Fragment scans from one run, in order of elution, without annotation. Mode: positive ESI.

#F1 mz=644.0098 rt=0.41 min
644.010 100, 470.957 8, 427.024 13, 377.963 8, 374.745 8, 303.028 9, 295.876 9, 260.960 8, 250.956 7, 234.988 13, 216.992 8, 203.041 8, 108.049 10, 82.946 7

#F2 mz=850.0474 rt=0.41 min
850.047 35, 810.002 6, 809.006 12, 808.001 100, 675.984 6, 543.964 5, 383.147 6, 238.957 5, 203.054 13

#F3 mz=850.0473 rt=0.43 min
850.056 19, 810.000 8, 809.004 5, 808.000 100, 746.892 4, 694.002 6, 675.984 15, 543.955 5, 501.006 5, 299.925 7, 245.941 5, 236.962 6, 227.926 6, 203.051 7

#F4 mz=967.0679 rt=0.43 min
924.040 9, 923.007 43, 921.999 100, 789.985 7, 677.968 6, 565.955 5, 250.912 5, 247.934 7, 231.979 4, 220.026 5, 203.054 13

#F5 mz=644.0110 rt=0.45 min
644.012 100, 467.825 8, 462.070 7, 460.030 8, 456.987 8, 445.907 9, 443.182 10, 411.934 8, 331.159 8, 316.137 7, 302.883 7, 290.940 7, 226.044 9, 149.016 7

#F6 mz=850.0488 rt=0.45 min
850.038 11, 809.015 15, 807.999 100, 807.749 7, 676.014 4, 543.959 6, 391.933 6, 319.932 6, 317.935 8, 245.935 7, 204.059 6, 203.048 5

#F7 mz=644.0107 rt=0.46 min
644.015 100, 569.859 13, 533.881 13, 491.811 12, 464.071 16, 410.974 12, 391.866 14, 378.016 12, 332.957 16, 320.012 12, 291.027 11, 226.025 15, 176.068 13, 158.898 16

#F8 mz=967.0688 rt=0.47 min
923.016 13, 922.009 100, 917.724 7, 907.997 5, 790.005 8, 677.984 6, 526.055 5, 456.837 6, 431.948 5, 251.086 5, 250.911 5, 230.926 6, 221.003 5, 203.052 19

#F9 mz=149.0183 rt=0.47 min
149.018 100, 140.985 11, 133.032 34, 131.089 14, 130.970 15, 130.047 12, 121.057 12, 105.961 11, 104.990 10, 102.060 13, 101.984 15, 88.949 10, 84.045 9

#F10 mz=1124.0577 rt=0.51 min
944.987 11, 943.996 60, 922.031 4, 383.131 4, 204.060 12, 203.052 100

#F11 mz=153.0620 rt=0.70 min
153.064 100, 136.039 26, 121.065 6, 116.994 3, 111.080 12, 109.098 6, 106.071 7, 97.005 11, 92.050 11, 81.033 8

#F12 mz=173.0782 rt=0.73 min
173.079 100, 162.005 22, 155.996 13, 155.104 8, 143.992 14, 134.024 14, 133.042 10, 128.987 7, 128.018 11, 125.987 7, 116.968 7, 109.101 12, 84.959 14, 82.026 10

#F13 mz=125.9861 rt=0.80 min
125.989 5, 102.972 12, 99.003 7, 84.959 100, 84.931 5

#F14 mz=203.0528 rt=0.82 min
203.053 100, 186.952 24, 184.033 15, 181.038 13, 179.004 15, 160.968 13, 159.969 69, 145.065 57, 141.957 27, 136.952 45, 128.959 12, 118.942 52, 113.959 13, 84.960 39

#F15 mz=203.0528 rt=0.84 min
203.052 100, 197.016 14, 185.989 10, 163.017 13, 159.971 33, 145.067 19, 144.144 8, 141.955 32, 138.957 8, 136.954 34, 118.943 38, 100.948 8, 99.042 9, 97.965 9

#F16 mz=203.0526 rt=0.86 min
203.056 100, 199.063 16, 178.997 24, 162.967 14, 159.966 40, 145.067 11, 141.961 29, 140.954 13, 118.941 11, 114.964 13, 106.944 13, 98.072 16, 90.947 12, 84.959 27

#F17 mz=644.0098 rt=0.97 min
644.016 100, 637.146 8, 553.946 9, 532.815 7, 485.132 7, 429.089 10, 291.067 6, 285.972 12, 285.930 9, 236.904 6, 209.092 9, 166.087 6, 83.022 7, 80.950 6

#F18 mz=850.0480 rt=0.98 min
808.999 12, 808.943 6, 807.999 100, 695.993 4, 675.982 6, 655.974 7, 578.524 6, 411.938 7, 289.947 6, 245.934 5, 210.919 6

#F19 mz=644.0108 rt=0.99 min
644.014 100, 589.497 9, 581.943 11, 560.899 10, 481.022 9, 479.111 9, 478.963 12, 472.047 10, 371.035 10, 346.876 10, 269.902 11, 214.023 10, 210.045 13, 129.082 11

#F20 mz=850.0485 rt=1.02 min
850.049 18, 809.009 17, 807.999 100, 806.833 6, 675.982 12, 618.009 5, 583.973 7, 544.959 6, 543.961 8, 246.919 9, 245.931 8, 232.920 8, 175.989 6, 164.962 7

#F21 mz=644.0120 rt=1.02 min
644.020 100, 548.088 16, 478.098 17, 451.462 15, 450.085 13, 364.886 18, 350.117 23, 293.799 14, 290.001 14, 235.049 15, 233.049 15, 227.969 12, 176.036 20, 140.984 13

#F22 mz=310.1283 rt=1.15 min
310.131 100, 293.877 10, 292.121 30, 209.944 12, 209.016 10, 182.079 22, 181.075 10, 178.034 12, 172.952 10, 152.076 10, 145.050 12, 136.075 24, 132.085 16, 98.972 11

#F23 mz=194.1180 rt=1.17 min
194.115 100, 170.976 11, 166.985 8, 164.112 10, 156.070 9, 147.033 9, 146.994 11, 140.031 11, 135.046 20, 129.021 10, 121.027 23, 120.044 15, 118.998 9, 88.954 8

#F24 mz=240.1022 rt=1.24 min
240.101 100, 224.136 7, 184.076 5, 181.085 5, 167.074 4, 165.043 5, 158.966 4, 157.062 4, 141.962 4, 132.995 5, 131.975 5, 113.966 3, 103.039 5, 97.102 4

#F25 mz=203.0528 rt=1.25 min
203.054 100, 197.132 17, 188.072 48, 163.009 17, 161.948 17, 156.073 18, 146.063 40, 145.067 52, 144.000 13, 141.958 23, 140.961 13, 135.118 13, 125.983 24, 84.959 36

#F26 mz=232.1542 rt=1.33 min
232.156 100, 222.029 5, 190.964 6, 187.146 4, 173.084 15, 171.082 4, 156.972 4, 144.955 6, 144.100 6, 132.080 3, 112.077 4, 87.042 5, 85.028 61

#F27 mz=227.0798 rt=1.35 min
227.080 100, 209.116 12, 205.089 20, 185.045 23, 182.040 15, 176.998 13, 167.019 13, 166.056 13, 140.996 29, 134.104 26, 131.966 13, 123.945 15, 116.072 13, 96.004 27

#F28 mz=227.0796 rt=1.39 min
227.081 100, 221.049 10, 211.100 10, 210.054 10, 209.189 11, 203.009 12, 199.994 14, 194.909 11, 187.107 11, 181.949 10, 181.043 13, 131.071 10, 108.060 12, 74.978 12

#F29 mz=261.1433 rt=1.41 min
261.140 100, 244.123 41, 244.061 16, 198.115 22, 188.066 17, 185.984 22, 170.121 17, 160.965 18, 158.972 18, 132.103 68, 132.082 16, 130.052 19, 87.093 18, 86.095 81

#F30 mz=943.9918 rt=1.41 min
943.985 100, 940.977 11, 911.169 12, 676.108 12, 671.050 13, 669.572 15, 669.135 11, 629.174 15, 577.638 11, 505.758 11, 498.026 12, 425.015 11, 349.154 11, 188.071 28

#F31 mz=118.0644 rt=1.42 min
118.065 100, 103.052 2, 94.929 2, 91.055 1

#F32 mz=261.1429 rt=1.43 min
261.146 100, 214.147 9, 212.953 8, 199.119 11, 198.120 10, 191.044 9, 188.065 9, 175.057 10, 134.960 8, 132.100 70, 115.983 8, 111.006 9, 86.095 20, 84.043 10

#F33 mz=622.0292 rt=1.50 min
622.031 100, 558.009 3, 540.006 11, 477.987 4, 475.989 3, 455.986 3, 413.975 3, 393.966 4, 391.980 3, 311.946 3, 288.928 2, 287.945 3, 247.932 3, 245.941 4

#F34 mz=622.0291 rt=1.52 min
622.027 100, 540.008 11, 477.978 2, 475.994 2, 413.973 5, 349.961 3, 332.945 2, 311.943 2, 274.935 3, 245.938 3, 227.924 2, 225.930 4, 204.976 2, 125.988 2

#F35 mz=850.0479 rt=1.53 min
835.141 6, 808.998 19, 807.998 100, 807.934 17, 708.018 6, 675.979 19, 563.977 7, 562.026 8, 523.958 13, 431.941 6, 323.921 6, 234.066 6, 209.961 6, 205.101 6

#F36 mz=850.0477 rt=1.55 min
850.046 30, 810.003 4, 809.010 27, 808.001 100, 807.785 8, 655.999 5, 528.023 4, 471.972 7, 353.990 4, 308.236 5, 245.947 5, 230.932 5, 212.916 5

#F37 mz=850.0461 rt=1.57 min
850.049 15, 809.006 19, 808.001 100, 675.979 8, 582.964 6, 523.949 11, 471.965 6, 339.942 7, 320.923 7, 248.919 8, 245.937 10, 230.923 9, 227.926 16, 226.916 6

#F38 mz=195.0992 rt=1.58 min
195.100 100, 184.075 5, 173.989 4, 170.975 7, 164.061 7, 161.108 5, 156.061 6, 155.025 8, 154.988 5, 154.129 5, 153.974 5, 135.039 13, 133.094 5, 127.013 6

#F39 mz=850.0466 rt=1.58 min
850.047 16, 809.001 11, 808.004 100, 675.971 4, 563.972 5, 319.941 6, 263.951 6, 245.939 9, 227.922 4, 225.933 4, 185.950 4

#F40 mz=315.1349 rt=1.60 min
315.136 100, 287.141 15, 280.110 12, 269.125 20, 255.112 15, 252.106 19, 238.085 26, 233.029 16, 228.101 15, 224.108 20, 216.123 44, 210.090 30, 185.079 13, 182.093 13

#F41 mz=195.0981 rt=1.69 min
168.161 48, 156.011 41, 154.073 85, 152.945 42, 148.021 52, 138.068 100, 137.054 50, 134.985 38, 131.977 41, 113.962 80, 110.060 38, 105.033 53, 91.053 90, 83.021 44

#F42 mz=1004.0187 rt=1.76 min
946.003 29, 944.985 56, 943.989 100, 850.034 17, 778.549 16, 773.984 15, 695.934 16, 616.149 16, 546.504 16, 546.087 16, 499.890 19, 458.126 15, 436.107 18, 287.024 16

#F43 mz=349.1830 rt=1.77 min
349.185 100, 339.085 6, 329.180 4, 308.094 4, 303.122 5, 293.893 5, 277.083 10, 277.059 4, 198.768 4, 196.091 3, 193.075 4, 174.032 3, 156.996 3, 151.014 5

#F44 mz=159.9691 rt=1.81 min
159.970 20, 150.967 6, 146.943 8, 144.060 9, 141.961 19, 135.946 9, 130.956 9, 128.951 17, 117.935 9, 114.127 100, 98.983 7, 97.103 8, 91.120 8, 87.023 9

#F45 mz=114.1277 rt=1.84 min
114.126 100, 92.954 9, 90.948 18

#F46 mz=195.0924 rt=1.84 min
195.089 100, 188.972 5, 178.083 6, 175.043 13, 170.080 6, 165.989 6, 161.038 7, 156.964 7, 154.983 8, 139.064 7, 138.965 5, 138.066 12, 135.044 27, 113.964 9

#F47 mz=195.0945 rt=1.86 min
185.023 17, 181.126 19, 180.026 11, 178.071 15, 177.102 13, 165.012 14, 148.119 22, 138.067 100, 135.046 17, 133.977 16, 129.957 20, 121.027 16, 116.986 15, 80.992 25

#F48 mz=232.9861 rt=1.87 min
232.985 100, 216.077 7, 213.956 8, 208.967 7, 204.081 7, 186.087 11, 168.950 8, 157.086 11, 153.029 14, 150.930 7, 139.070 7, 125.989 11, 94.029 7, 84.083 7

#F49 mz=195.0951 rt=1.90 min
178.921 32, 172.992 33, 172.122 27, 153.949 31, 145.052 37, 138.065 100, 135.044 43, 133.104 34, 132.898 34, 121.104 26, 121.031 39, 117.086 29, 108.998 44, 99.987 35

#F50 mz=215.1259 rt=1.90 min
215.128 100, 196.185 14, 195.910 12, 192.022 14, 181.115 16, 179.144 21, 176.977 28, 175.044 10, 171.951 10, 169.938 11, 168.922 11, 159.143 11, 131.927 12, 127.886 10

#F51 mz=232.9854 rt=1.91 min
208.977 34, 201.042 27, 190.964 78, 186.109 45, 162.968 26, 155.101 26, 153.024 71, 152.991 23, 148.953 26, 145.017 33, 143.992 32, 101.069 41, 84.960 100, 84.932 36

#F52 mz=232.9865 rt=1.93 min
232.988 100, 219.973 11, 192.946 12, 183.014 8, 175.039 13, 165.008 14, 161.126 11, 154.031 17, 153.092 14, 153.030 35, 143.994 9, 139.075 9, 113.964 10, 101.022 12

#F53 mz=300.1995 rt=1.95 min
300.203 100, 275.020 13, 249.034 14, 245.150 14, 229.002 13, 227.138 20, 216.120 27, 202.103 28, 193.144 28, 159.066 15, 144.098 24, 143.094 24, 132.938 14, 99.045 19

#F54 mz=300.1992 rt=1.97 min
300.200 100, 250.156 20, 245.153 9, 228.122 7, 217.129 7, 216.119 14, 202.107 11, 193.138 91, 165.110 6, 143.096 14, 123.117 12, 115.040 10, 99.042 7, 85.066 15

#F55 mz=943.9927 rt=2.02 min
943.989 100, 768.359 6, 762.323 5, 671.885 6, 640.850 7, 609.832 6, 565.139 8, 533.811 6, 508.892 5, 385.866 7, 341.099 6, 208.107 7, 136.920 5, 116.072 5

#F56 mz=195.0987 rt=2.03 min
183.963 41, 179.101 39, 155.070 55, 154.122 41, 149.958 59, 145.100 70, 145.020 80, 139.076 50, 138.066 48, 135.041 100, 134.101 52, 133.086 59, 119.077 84, 79.931 70

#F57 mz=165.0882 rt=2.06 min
165.091 100, 155.985 10, 149.073 12, 148.087 11, 147.081 8, 143.997 7, 133.938 11, 123.059 9, 84.959 20

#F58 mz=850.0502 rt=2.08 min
850.048 19, 809.009 12, 808.000 100, 476.911 6, 460.980 6, 445.870 6, 369.996 6, 358.928 7, 346.984 5, 299.923 5, 276.973 7, 247.925 8, 246.920 7, 227.926 11

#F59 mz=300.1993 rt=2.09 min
300.200 100, 286.116 4, 284.188 5, 283.248 5, 242.137 5, 230.140 5, 216.123 13, 202.108 31, 193.137 61, 159.068 5, 145.046 9, 123.117 16, 102.092 18, 90.978 4

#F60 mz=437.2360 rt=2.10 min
437.236 100, 434.783 6, 423.190 5, 362.861 4, 348.065 5, 335.167 5, 314.930 4, 291.090 5, 254.042 5, 182.865 5, 177.008 4, 169.034 4, 113.107 4, 86.097 6

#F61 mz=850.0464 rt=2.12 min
850.050 16, 808.999 13, 808.003 100, 807.924 7, 675.998 8, 588.855 9, 391.938 5, 319.932 12, 302.955 5, 278.033 5, 245.940 16, 231.971 6, 228.907 5, 209.069 6

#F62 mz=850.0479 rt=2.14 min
850.054 34, 809.003 20, 808.003 100, 630.076 9, 558.994 7, 543.971 7, 451.952 12, 431.920 7, 329.973 7, 299.927 12, 289.946 6, 248.917 9, 236.964 9, 144.023 7

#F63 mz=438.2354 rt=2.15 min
438.238 100, 395.254 22, 394.250 93, 305.128 22, 295.180 30, 236.163 24, 235.154 79, 221.114 21, 220.110 37, 215.125 22, 164.117 21, 156.121 21, 136.087 35, 133.090 22

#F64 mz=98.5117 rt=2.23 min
96.009 60, 90.948 22, 89.070 8, 87.003 100, 82.997 57, 80.992 19

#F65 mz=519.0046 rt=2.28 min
508.009 17, 507.497 77, 498.491 100, 496.266 13, 489.535 16, 451.966 15, 443.078 15, 442.476 16, 434.849 13, 358.866 13, 273.939 14, 262.083 15, 251.097 13, 150.969 13

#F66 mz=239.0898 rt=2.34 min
239.090 100, 232.992 10, 224.057 17, 200.023 11, 198.990 10, 192.011 11, 158.988 9, 156.037 10, 150.966 10, 145.894 12, 134.986 11, 133.102 12, 98.019 9, 79.003 9

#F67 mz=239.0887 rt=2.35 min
239.087 100, 224.947 5, 221.102 6, 216.013 7, 213.053 8, 212.119 8, 200.088 8, 179.010 8, 176.981 7, 163.078 9, 153.031 13, 149.047 7, 123.044 9, 89.061 3

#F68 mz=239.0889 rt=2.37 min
239.088 100, 232.971 15, 219.134 10, 188.933 8, 180.008 11, 161.102 8, 152.142 10, 145.050 8, 84.957 8

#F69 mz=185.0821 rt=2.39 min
185.082 100, 181.947 10, 161.039 6, 161.013 6, 151.074 7, 144.990 6, 125.987 7, 117.040 7, 116.947 7, 111.040 7, 102.969 14, 94.066 8, 84.961 7, 77.024 11

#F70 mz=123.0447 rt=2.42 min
123.042 100, 113.940 10, 105.033 32, 79.054 30

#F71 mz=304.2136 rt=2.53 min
304.213 100, 281.025 9, 257.087 11, 245.138 7, 235.999 9, 227.035 8, 217.073 9, 212.977 7, 197.012 11, 196.085 8, 180.105 12, 167.018 7, 127.037 9, 85.028 52

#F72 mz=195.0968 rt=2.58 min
186.992 30, 179.111 30, 179.060 37, 167.026 40, 155.026 67, 142.994 25, 138.070 100, 138.044 35, 132.001 54, 130.067 49, 126.998 48, 114.953 54, 91.052 36, 89.064 51

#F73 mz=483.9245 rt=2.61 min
443.183 18, 416.228 20, 395.214 59, 309.196 25, 245.190 43, 195.086 34, 159.093 71, 142.063 18, 133.090 20, 132.104 100, 132.017 18, 130.061 21, 110.070 52, 86.095 98

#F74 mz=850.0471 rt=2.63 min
850.054 33, 829.449 6, 809.002 14, 807.998 100, 650.181 6, 543.955 9, 408.195 8, 299.923 9, 245.935 7, 243.935 10, 227.924 8, 215.144 8, 210.927 5, 132.960 6

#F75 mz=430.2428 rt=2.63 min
430.247 100, 392.085 6, 370.080 7, 362.907 7, 359.271 7, 216.123 62, 216.031 6, 199.088 6, 179.064 7, 176.090 15, 172.041 7, 162.091 6, 159.063 18, 123.113 17

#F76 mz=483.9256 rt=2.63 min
395.211 16, 394.231 12, 389.207 11, 386.136 17, 379.259 16, 366.216 12, 277.150 17, 245.185 12, 159.090 23, 132.100 61, 132.077 18, 111.074 11, 86.096 100, 82.947 11

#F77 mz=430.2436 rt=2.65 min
430.246 100, 374.188 4, 335.923 5, 301.101 3, 265.053 4, 257.064 5, 249.075 4, 217.125 15, 216.124 55, 170.914 3, 159.065 16, 124.125 3, 123.119 7, 114.953 3

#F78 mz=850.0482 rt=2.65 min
850.059 24, 808.994 17, 808.003 100, 675.987 9, 563.965 14, 543.955 8, 451.954 11, 431.950 7, 319.940 10, 317.938 12, 301.129 8, 299.932 9, 248.916 8, 247.935 7

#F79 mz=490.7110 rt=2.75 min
490.711 100, 474.705 6, 372.110 5, 362.132 5, 340.155 6, 297.029 6, 295.068 6, 293.097 7, 284.686 5, 275.003 5, 251.128 5, 169.074 7, 124.886 5, 110.072 13

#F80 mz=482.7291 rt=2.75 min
482.728 100, 430.721 10, 402.455 10, 312.157 10, 296.150 13, 264.152 12, 245.191 15, 197.031 11, 170.080 10, 159.096 22, 132.102 27, 130.066 15, 115.116 11, 110.069 21

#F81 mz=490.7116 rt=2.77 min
490.712 100, 423.211 16, 406.998 14, 378.650 22, 360.060 14, 334.227 17, 319.148 23, 315.148 22, 282.092 16, 256.980 14, 245.189 15, 167.000 16, 155.061 16, 82.947 21

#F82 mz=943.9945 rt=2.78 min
943.990 100, 942.461 24, 929.731 5, 713.597 6, 644.363 5, 594.264 6, 520.029 5, 482.724 6, 435.178 6, 411.201 6, 316.134 6, 296.154 22, 283.135 6, 159.092 11

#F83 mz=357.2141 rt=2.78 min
357.215 100, 340.944 9, 284.191 10, 250.153 91, 249.111 9, 245.746 11, 240.049 11, 232.988 10, 216.125 12, 202.101 16, 143.095 38, 123.116 25, 102.089 11, 84.082 16

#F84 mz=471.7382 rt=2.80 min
397.685 26, 325.146 31, 296.167 21, 296.152 18, 246.189 22, 177.076 19, 170.083 25, 170.058 21, 169.076 25, 152.086 19, 132.097 34, 127.043 19, 110.076 32, 86.096 100

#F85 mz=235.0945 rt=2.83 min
235.096 100, 230.972 9, 224.996 12, 207.036 12, 190.153 12, 190.099 7, 176.072 15, 171.024 15, 168.980 14, 128.985 6, 125.955 6, 110.912 17, 98.974 12, 83.045 12

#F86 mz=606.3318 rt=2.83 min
606.331 100, 597.841 10, 540.808 8, 531.784 12, 484.243 10, 466.726 8, 431.721 11, 426.841 8, 392.216 8, 361.688 18, 342.053 9, 283.091 9, 126.052 12, 86.095 19

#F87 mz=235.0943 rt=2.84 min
235.094 100, 211.001 7, 186.122 16, 162.070 9, 156.040 10, 150.981 10, 142.040 11, 139.977 11, 125.037 9, 121.033 11, 117.998 11, 102.967 10, 101.968 7

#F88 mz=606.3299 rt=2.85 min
593.323 49, 486.957 47, 459.126 43, 407.258 51, 405.202 42, 379.254 85, 332.926 52, 323.135 43, 226.168 76, 225.169 91, 224.102 42, 203.012 48, 173.130 100, 159.090 72

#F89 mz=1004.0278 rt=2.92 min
945.013 22, 943.994 100, 943.883 12, 865.901 11, 804.319 13, 734.809 11, 651.273 13, 534.249 10, 528.274 12, 474.544 19, 470.686 11, 414.486 13, 296.192 10, 228.899 13

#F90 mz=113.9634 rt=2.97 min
113.964 100, 90.949 6

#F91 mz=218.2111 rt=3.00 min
218.209 100, 213.110 7, 202.089 14, 201.146 6, 193.105 10, 184.132 8, 161.016 6, 160.980 8, 159.967 6, 145.069 9, 133.969 9, 113.968 8, 106.060 7, 85.058 9

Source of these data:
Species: Homo sapiens
Acquired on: maXis 4G
Preparation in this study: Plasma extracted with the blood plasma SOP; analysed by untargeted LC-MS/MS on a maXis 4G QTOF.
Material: blood plasma
Clinical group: liver cirrhosis
Project: Nobel twin study blood plasma
Keywords: blood, serum, twins, NAFLD, Cirrhosis
